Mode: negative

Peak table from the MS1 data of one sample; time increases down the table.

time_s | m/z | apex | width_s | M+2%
122 | 161.046 | 2.7e1 | 3 | -
122 | 1313.409 | 1.4e1 | 5 | -
123 | 162.062 | 2.9e1 | 4 | -
123 | 114.057 | 2.5e1 | 3 | -
123 | 116.924 | 1.3e1 | 5 | -
123 | 779.231 | 7.9e0 | 4 | -
123 | 159.893 | 7.1e0 | 3 | -
123 | 1691.531 | 7.1e0 | 2 | -
123 | 1313.918 | 1.1e1 | 3 | -
123 | 854.237 | 9.1e0 | 3 | -
123 | 134.865 | 7.1e0 | 4 | -
123 | 186.028 | 6.1e0 | 4 | -
124 | 1467.883 | 9.1e0 | 5 | -
124 | 620.000 | 6.7e0 | 8 | -
125 | 183.016 | 1.6e1 | 4 | -
125 | 151.888 | 7.1e0 | 3 | -
125 | 611.136 | 3.0e1 | 2 | -
125 | 1079.824 | 2.3e1 | 6 | -
125 | 1620.011 | 1.2e1 | 3 | -
126 | 565.044 | 1.5e1 | 8 | -
126 | 159.902 | 6.1e0 | 4 | -
126 | 1152.390 | 4.1e0 | 4 | -
126 | 129.883 | 3.0e0 | 3 | -
126 | 467.768 | 2.0e0 | 4 | -
127 | 134.870 | 5.1e0 | 2 | -
127 | 1234.381 | 4.1e0 | 6 | -
127 | 1258.785 | 4.1e0 | 4 | -
127 | 1385.422 | 2.6e1 | 3 | -
127 | 1151.352 | 8.7e0 | 8 | -
128 | 376.032 | 1.8e1 | 6 | -
128 | 178.974 | 8.1e0 | 3 | -
128 | 162.989 | 7.2e0 | 4 | -
128 | 1540.461 | 6.1e0 | 3 | -
128 | 1385.910 | 1.5e1 | 5 | -
128 | 1692.512 | 7.1e0 | 6 | -
128 | 1387.355 | 4.1e0 | 5 | -
129 | 323.089 | 3.0e0 | 5 | -
129 | 151.894 | 2.0e0 | 2 | -
129 | 1845.587 | 4.1e0 | 4 | -
129 | 115.922 | 2.0e0 | 3 | -
130 | 1691.602 | 5.1e0 | 4 | -
130 | 927.253 | 5.1e0 | 4 | -
131 | 779.217 | 5.2e0 | 2 | -
131 | 429.009 | 7.1e0 | 5 | -
131 | 265.095 | 6.1e0 | 3 | -
131 | 1386.421 | 6.1e0 | 4 | -
132 | 173.875 | 3.0e0 | 4 | -
133 | 147.064 | 4.1e0 | 4 | -
133 | 612.162 | 9.1e0 | 8 | -
134 | 134.987 | 8.3e0 | 10 | -
134 | 219.847 | 2.0e0 | 3 | -
135 | 183.017 | 1.5e1 | 7 | -
135 | 151.036 | 5.1e0 | 4 | -
136 | 102.947 | 2.1e1 | 4 | -
136 | 101.940 | 6.1e0 | 6 | -
136 | 163.885 | 3.0e0 | 4 | -
136 | 1180.325 | 2.0e0 | 5 | -
137 | 363.035 | 7.1e0 | 5 | -
137 | 178.982 | 7.1e0 | 4 | -
137 | 643.112 | 2.2e1 | 4 | -
137 | 183.010 | 1.5e1 | 5 | -
137 | 1627.083 | 3.0e0 | 3 | -
137 | 415.002 | 3.0e0 | 4 | -
138 | 162.986 | 1.4e1 | 7 | -
138 | 1239.370 | 4.1e0 | 6 | -
139 | 372.038 | 1.9e1 | 3 | -
139 | 254.067 | 3.0e0 | 4 | -
139 | 326.091 | 1.9e1 | 4 | -
139 | 592.030 | 1.8e1 | 3 | -
139 | 540.102 | 8.6e0 | 3 | -
139 | 532.132 | 3.0e0 | 4 | -
140 | 539.116 | 1.9e1 | 3 | -
140 | 634.079 | 1.7e1 | 2 | -
140 | 147.065 | 1.5e1 | 3 | -
140 | 1562.507 | 6.1e0 | 4 | -
140 | 113.026 | 5.6e0 | 8 | -
141 | 284.122 | 1.7e1 | 7 | -
141 | 657.997 | 4.1e0 | 3 | -
142 | 144.044 | 2.1e1 | 2 | -
142 | 142.898 | 2.0e0 | 4 | -
142 | 611.145 | 1.3e1 | 6 | -
142 | 103.923 | 1.2e1 | 6 | -
142 | 1545.998 | 4.1e0 | 2 | -
142 | 134.860 | 3.0e0 | 5 | -
143 | 148.901 | 3.0e0 | 3 | -
143 | 418.078 | 1.2e1 | 4 | -
143 | 146.940 | 9.7e0 | 6 | -
144 | 118.991 | 6.9e0 | 2 | -
144 | 613.141 | 3.0e0 | 3 | -
144 | 184.937 | 4.1e0 | 3 | -
144 | 232.048 | 2.0e0 | 3 | -
145 | 119.049 | 1.4e1 | 3 | -
145 | 146.877 | 2.0e0 | 4 | -
146 | 179.035 | 1.6e1 | 5 | -
146 | 112.986 | 4.1e0 | 3 | -
148 | 161.046 | 2.3e1 | 4 | -
148 | 165.905 | 4.1e0 | 5 | -
148 | 646.078 | 2.0e0 | 6 | -
148 | 357.003 | 7.1e0 | 4 | -
148 | 115.919 | 5.1e0 | 5 | -
